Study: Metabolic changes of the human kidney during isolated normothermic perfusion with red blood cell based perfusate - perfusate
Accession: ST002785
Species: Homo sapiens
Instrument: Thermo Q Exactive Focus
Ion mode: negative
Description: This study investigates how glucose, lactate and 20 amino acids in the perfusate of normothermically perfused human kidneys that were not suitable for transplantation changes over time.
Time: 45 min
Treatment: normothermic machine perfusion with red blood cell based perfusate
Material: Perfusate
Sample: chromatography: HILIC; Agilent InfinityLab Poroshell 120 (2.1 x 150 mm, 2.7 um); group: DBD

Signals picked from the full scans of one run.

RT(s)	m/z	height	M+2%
205	185.022	1.3e5	-
205	331.918	9.7e4	-
205	330.481	8.8e4	-
205	314.905	6.0e4	-
205	331.479	5.4e4	-
205	325.055	4.9e4	-
205	305.976	4.3e4	-
205	99.925	5.1e4	-
205	694.664	3.3e4	-
205	332.478	3.2e4	-
206	180.859	8.4e4	-
206	253.019	5.1e4	-
206	96.987	3.9e4	-
206	358.979	3.3e4	-
206	324.944	4.0e4	-
206	311.222	3.2e4	-
207	253.941	7.7e4	-
207	370.158	7.2e4	-
207	202.928	5.3e4	-
207	498.990	4.8e4	-
207	209.934	6.1e4	-
207	164.058	4.1e4	-
208	200.951	3.1e4	-
208	166.835	2.8e5	-
208	203.129	2.7e5	-
208	245.043	1.9e5	-
208	251.945	1.1e5	-
208	224.007	8.5e4	-
208	123.022	4.5e4	-
208	176.858	4.2e4	-
209	174.861	4.9e4	-
209	156.944	7.9e4	-
209	303.050	1.1e5	-
209	168.832	1.0e5	-
209	200.931	9.6e4	-
209	239.105	5.0e4	-
210	214.144	4.5e4	-
210	180.052	4.5e4	-
210	315.893	4.3e4	-
210	261.019	3.6e4	-
210	225.024	3.4e4	-
212	280.937	6.9e4	-
212	247.040	6.6e4	-
212	236.092	5.9e4	-
212	217.030	5.8e4	-
212	305.046	3.9e4	-
212	215.032	1.5e5	-
212	277.059	1.2e5	-
212	282.934	3.3e4	-
213	226.996	1.9e5	-
213	316.890	1.5e5	-
213	228.993	6.8e4	-
213	177.860	5.9e4	-
213	385.150	5.2e4	-
213	222.968	2.5e5	-
213	335.134	7.1e4	-
213	250.948	4.6e4	-
213	279.056	4.5e4	-
213	214.859	3.9e4	-
213	126.031	3.1e4	-
213	292.008	3.0e4	-
213	241.002	3.6e4	-
214	288.922	2.3e5	-
214	407.128	3.6e4	-
214	236.918	3.2e4	-
215	290.919	8.6e4	-
215	217.854	7.6e4	-
215	162.931	3.6e4	-
216	286.925	2.3e5	-
216	184.005	1.8e5	-
216	173.968	1.4e5	-
216	186.002	1.3e5	-
216	239.005	1.1e5	-
216	237.008	9.6e4	-
216	327.072	1.3e5	-
216	405.132	1.2e5	-
216	239.912	8.2e4	-
216	134.852	5.9e4	-
216	183.934	4.9e4	-
217	154.881	6.1e4	-
217	243.135	3.5e4	-
217	204.942	6.3e4	-
217	149.025	6.0e4	-
217	126.030	3.2e4	-
217	237.916	1.2e5	-
217	266.804	4.4e4	-
217	203.946	3.1e4	-
218	152.883	1.8e5	-
218	150.886	1.7e5	-
218	142.925	6.2e4	-
218	201.983	5.6e4	-
218	157.944	3.2e4	-
218	167.048	1.0e5	-
218	259.936	5.9e4	-
218	162.934	5.6e4	-
218	208.845	4.8e4	-
218	247.990	3.8e4	-
218	134.047	3.2e4	-
218	335.037	2.0e5	-
218	299.061	4.8e4	-
218	363.048	3.2e4	-
219	268.801	6.1e4	-
219	267.036	4.6e4	-
219	265.039	4.5e4	-
219	270.798	4.4e4	-
219	161.935	2.5e5	-
219	439.969	7.5e4	-
219	344.022	3.7e4	-
219	166.022	7.9e4	-
219	202.108	5.1e4	-
219	138.895	3.6e4	-
219	212.839	3.3e4	-
220	157.976	5.4e4	-
220	342.025	5.3e4	-
220	169.045	3.8e4	-
220	384.007	3.0e4	-
221	261.087	2.7e5	-
221	333.040	2.0e5	-
221	337.034	7.8e4	-
221	437.972	5.4e4	-
221	230.801	3.9e4	-
221	234.803	3.6e4	-
221	228.803	3.0e4	-
221	160.043	2.6e5	-
221	380.013	1.6e5	-
221	382.010	1.1e5	-
221	134.937	5.4e4	-
222	231.802	3.7e4	-
222	177.040	3.1e4	-
222	143.071	1.0e5	-
222	174.023	3.9e4	-
222	112.020	3.3e4	-
222	132.038	3.3e4	-
223	229.119	7.0e4	-
223	297.063	6.6e4	-
223	124.984	4.7e4	-
223	236.799	3.7e4	-
223	263.084	9.9e4	-
223	134.936	6.6e4	-
223	204.066	3.3e4	-
224	189.113	5.8e4	-
224	134.854	6.4e4	-
225	214.022	6.6e4	-
226	112.021	3.4e4	-
227	210.842	6.4e4	-
227	157.027	4.1e4	-
227	167.837	4.9e4	-
228	134.937	5.7e4	-
228	151.028	5.2e4	-
228	112.019	3.6e4	-
229	360.059	3.2e4	-
229	192.033	8.8e4	-
233	179.902	4.9e4	-
233	258.821	4.2e4	-
233	257.820	4.4e4	-
233	112.020	4.2e4	-
234	261.822	5.2e4	-
234	259.820	4.8e4	-
234	255.822	4.1e4	-
234	162.940	3.7e4	-
235	157.036	4.1e4	-
236	263.818	3.9e4	-
237	172.072	1.1e5	-
237	114.056	4.9e4	-
237	119.985	4.1e4	-
238	134.938	6.4e4	-
238	112.020	4.3e4	-
239	117.056	2.1e5	-
239	113.048	1.5e5	-
239	138.890	1.5e5	-
239	155.865	8.2e4	-
239	174.887	7.7e4	-
240	211.977	1.9e5	-
240	110.036	4.2e4	-
242	181.072	7.7e4	-
242	409.029	3.3e4	-
242	407.032	6.0e4	-
242	121.944	1.7e5	-
242	126.031	5.3e4	-
243	134.853	6.2e4	-
243	177.905	7.5e4	-
244	134.852	6.1e4	-
246	145.087	3.2e4	-
247	134.935	4.4e4	-
249	214.027	2.7e5	-
250	201.035	8.0e4	-
250	134.853	4.7e4	-
251	134.937	4.9e4	-
251	153.868	1.2e5	-
251	464.991	3.2e4	-
251	199.038	2.3e5	-
251	216.024	8.5e4	-
252	134.061	7.4e4	-
254	193.854	3.7e4	-
254	105.019	3.7e4	-
256	330.918	9.7e4	43
259	241.046	1.2e5	-
259	189.861	9.8e4	-
259	134.937	3.4e4	-
262	303.050	6.6e4	-
